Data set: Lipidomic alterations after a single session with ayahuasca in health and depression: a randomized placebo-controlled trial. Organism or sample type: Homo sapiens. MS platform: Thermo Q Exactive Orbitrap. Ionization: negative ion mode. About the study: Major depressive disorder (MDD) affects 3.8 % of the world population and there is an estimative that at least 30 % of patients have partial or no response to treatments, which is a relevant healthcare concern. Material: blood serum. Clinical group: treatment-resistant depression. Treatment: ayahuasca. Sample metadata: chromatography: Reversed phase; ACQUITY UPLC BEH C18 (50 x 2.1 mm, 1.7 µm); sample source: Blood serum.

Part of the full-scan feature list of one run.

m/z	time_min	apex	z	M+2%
512.8383	0.54	1.6e5	-	-
452.8728	0.54	1.2e5	-	-
230.9346	0.54	1.2e5	-	-
199.0528	0.54	6.5e4	-	-
433.9552	0.55	1.4e5	-	-
436.8581	0.55	9.5e4	-	-
154.9951	0.55	6.6e4	-	-
141.0109	0.57	1.1e5	-	-
392.8509	0.57	7.5e4	-	-
385.9705	0.58	1.9e5	-	-
190.8946	0.58	1.5e5	-	-
458.0103	0.58	1.3e5	-	-
356.9767	0.58	1.3e5	-	-
213.1132	0.58	6.7e4	-	-
375.8940	0.59	2.2e5	-	-
278.0006	0.60	4.2e5	-	-
307.9932	0.60	3.4e5	-	-
130.9922	0.60	2.6e5	-	-
314.8734	0.60	9.2e4	-	-
352.9290	0.60	6.9e4	-	-
125.9001	0.61	1.5e5	-	-
452.0723	0.61	1.3e5	-	-
546.2592	0.63	2.2e5	1	-
489.2477	0.63	1.4e5	-	-
470.2611	0.63	7.8e4	-	-
530.0492	0.63	7.3e4	-	-
503.0309	0.63	6.5e4	-	-
654.8080	0.64	1.1e5	-	-
172.9506	0.65	1.1e5	-	-
255.1239	0.65	6.7e4	-	-
534.8206	0.66	8.9e4	-	-
209.9690	0.68	3.8e5	-	-
302.0104	0.68	9.0e4	-	-
148.9700	0.69	1.6e5	-	-
172.9657	0.69	8.8e4	-	-
415.8868	0.69	7.6e4	-	-
172.9517	0.69	7.4e4	-	-
147.9630	0.69	7.3e4	-	-
496.8905	0.69	6.7e4	-	-
376.8913	0.70	1.2e5	-	-
332.8839	0.70	1.2e5	-	-
254.9068	0.70	7.4e4	-	-
183.0048	0.70	7.4e4	-	-
418.9129	0.71	1.0e5	-	-
121.9441	0.73	4.0e5	-	-
170.9847	0.73	2.8e5	-	-
141.0111	0.73	2.5e5	-	-
195.0035	0.74	4.3e5	-	-
274.8970	0.74	1.5e5	-	-
192.9468	0.75	2.0e5	-	-
144.9620	0.75	1.6e5	-	-
350.8501	0.75	9.9e4	-	-
202.9969	0.75	8.8e4	-	-
290.8835	0.75	8.4e4	-	-
260.8734	0.76	4.3e5	-	-
212.0023	0.76	4.0e5	-	-
212.9284	0.76	3.9e5	-	-
126.9051	0.76	3.6e5	-	-
201.1133	0.76	3.6e5	-	-
234.8592	0.76	3.3e5	-	-
188.9863	0.76	3.2e5	-	-
290.9059	0.76	3.1e5	-	-
245.0487	0.76	3.0e5	-	-
256.9195	0.76	2.7e5	-	-
296.9997	0.76	2.6e5	-	-
169.8338	0.76	2.4e5	-	-
192.9586	0.76	2.3e5	-	-
236.8562	0.76	2.3e5	-	-
156.9157	0.76	2.3e5	-	-
238.8914	0.76	2.2e5	-	-
167.8367	0.76	2.1e5	-	-
318.8317	0.76	2.0e5	-	-
130.9573	0.76	1.9e5	-	-
165.0053	0.76	1.9e5	-	-
194.9278	0.76	1.9e5	-	-
178.8977	0.76	1.8e5	-	-
259.0283	0.76	1.7e5	-	-
171.8317	0.76	1.5e5	-	-
307.0823	0.76	1.4e5	-	-
245.1030	0.76	1.4e5	-	-
279.9179	0.76	1.4e5	-	-
230.9166	0.76	1.3e5	-	-
269.9010	0.76	1.3e5	-	-
194.9557	0.76	1.2e5	-	-
257.1032	0.76	1.1e5	-	-
437.1455	0.76	1.1e5	-	-
141.0031	0.76	1.1e5	-	-
352.7737	0.76	9.1e4	-	-
432.9882	0.76	8.8e4	-	-
334.8636	0.76	8.7e4	-	-
188.0064	0.76	7.2e4	-	-
303.1450	0.76	7.1e4	-	-
254.9492	0.76	7.0e4	-	-
229.0717	0.76	6.8e4	-	-
165.0193	0.77	2.8e5	-	-
424.8562	0.77	2.6e5	-	-
115.0038	0.77	2.4e5	-	-
258.9037	0.77	2.4e5	-	-
425.0532	0.77	2.0e5	-	-
430.9910	0.77	1.7e5	-	-
